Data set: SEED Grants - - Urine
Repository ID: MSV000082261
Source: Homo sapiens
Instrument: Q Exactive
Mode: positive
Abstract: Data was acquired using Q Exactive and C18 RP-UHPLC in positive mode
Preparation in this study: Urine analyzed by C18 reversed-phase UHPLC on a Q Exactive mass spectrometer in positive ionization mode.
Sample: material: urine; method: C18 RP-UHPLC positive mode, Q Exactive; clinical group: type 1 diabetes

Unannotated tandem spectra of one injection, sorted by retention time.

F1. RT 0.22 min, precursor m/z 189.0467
179.062/10 165.035/25 161.052/20 148.026/7 147.025/100 137.041/17 129.014/8 119.030/33 118.046/6 101.019/5

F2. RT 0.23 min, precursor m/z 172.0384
167.033/28 166.037/13 149.023/100 149.009/23 148.026/46 139.038/35 138.042/17 121.028/56 120.031/29 119.030/13

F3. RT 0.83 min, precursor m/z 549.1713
205.097/25 189.074/5 188.071/100 159.092/3 146.060/19 144.081/3

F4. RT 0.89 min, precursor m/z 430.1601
261.006/4 211.057/4 205.097/23 189.074/4 188.070/100 159.091/3 156.995/3 146.060/20 144.081/2

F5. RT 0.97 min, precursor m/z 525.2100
206.100/3 205.097/32 189.074/5 188.070/100 181.072/4 159.092/3 146.060/21 144.081/3 136.062/14

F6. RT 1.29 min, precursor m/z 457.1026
415.081/23 397.071/56 353.081/7 327.101/25 254.033/99 236.023/58 228.054/19 210.044/100 192.033/29 156.077/13

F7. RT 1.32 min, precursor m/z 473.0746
343.074/21 328.050/12 326.066/8 325.063/100 250.027/13 226.016/10 225.032/17 208.005/47 118.065/51 105.033/12

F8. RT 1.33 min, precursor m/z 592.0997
343.074/19 341.056/13 340.050/17 329.054/13 328.050/43 325.063/100 310.039/16 208.006/24 118.065/50 105.033/13

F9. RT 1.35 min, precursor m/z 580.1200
419.074/36 402.049/26 401.063/78 331.093/26 258.026/91 254.033/39 240.016/45 214.037/100 210.044/24 196.027/31

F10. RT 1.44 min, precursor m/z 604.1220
443.076/12 425.066/67 283.032/6 282.028/100 265.114/12 264.018/71 254.033/10 238.038/7 224.029/7 210.044/11

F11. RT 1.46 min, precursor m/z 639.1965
460.138/39 416.148/9 273.113/24 255.101/100 237.091/41 214.074/11 188.059/8 160.028/9 134.012/8 116.002/8

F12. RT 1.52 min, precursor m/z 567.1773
344.128/17 303.071/18 277.085/74 259.075/100 206.049/14 192.033/9 160.028/14 142.017/9 134.012/7 116.002/7

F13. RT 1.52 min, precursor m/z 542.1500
482.122/27 438.133/7 321.076/7 277.114/6 277.086/68 260.059/13 259.075/100 206.049/22 160.028/7 116.002/6

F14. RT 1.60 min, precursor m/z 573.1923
310.085/7 309.137/15 309.082/100 307.087/9 291.070/2 265.093/18 173.030/2 130.050/8

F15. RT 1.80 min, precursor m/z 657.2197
481.186/13 437.198/8 317.102/10 299.091/26 273.112/23 257.069/12 255.101/100 237.091/36 134.012/8 116.002/5

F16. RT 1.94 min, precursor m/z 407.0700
323.195/15 323.022/39 305.011/100 287.001/25 262.989/74 244.980/18 241.049/23 199.028/46 195.138/14 181.017/22

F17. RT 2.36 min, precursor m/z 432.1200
255.065/9 196.060/21 195.065/4 179.070/3 179.053/5 178.050/100 177.055/19 150.055/8 128.107/5 61.040/13

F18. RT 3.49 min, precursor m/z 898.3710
526.094/3 458.201/12 405.153/3 265.143/68 250.805/3 248.135/4 247.133/57 151.075/100 141.018/3

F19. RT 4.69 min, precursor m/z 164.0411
164.041/35 147.045/6 141.025/100 140.030/7 139.982/8 139.029/9 135.008/7 105.034/8 100.076/14 84.960/20

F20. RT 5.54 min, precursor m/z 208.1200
190.108/8 167.056/10 162.008/5 149.060/4 143.997/35 125.986/12 120.981/10 102.970/21 84.960/100 58.066/3

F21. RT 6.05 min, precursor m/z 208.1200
190.108/9 167.056/12 162.007/4 149.060/4 143.997/47 125.986/15 120.981/11 115.964/4 102.970/25 84.960/100

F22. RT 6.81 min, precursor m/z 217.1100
176.070/16 170.984/79 153.937/97 152.974/100 151.940/25 135.926/37 135.008/49 116.997/46 98.986/29 74.931/13

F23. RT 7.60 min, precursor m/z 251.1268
211.107/100 168.946/9 167.949/26 104.016/5 82.946/8 80.948/24

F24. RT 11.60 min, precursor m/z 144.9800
144.982/7 121.966/100 103.955/11 98.096/3 62.929/18

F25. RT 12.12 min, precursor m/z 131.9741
115.964/25 113.964/31 98.007/19 97.009/44 89.002/46 88.004/100 87.004/29 77.013/58 72.937/27 68.008/20

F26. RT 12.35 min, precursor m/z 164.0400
164.041/36 141.025/100 139.982/17 135.008/21 119.975/10 118.968/10 116.997/15 116.966/9 102.970/15 84.960/56
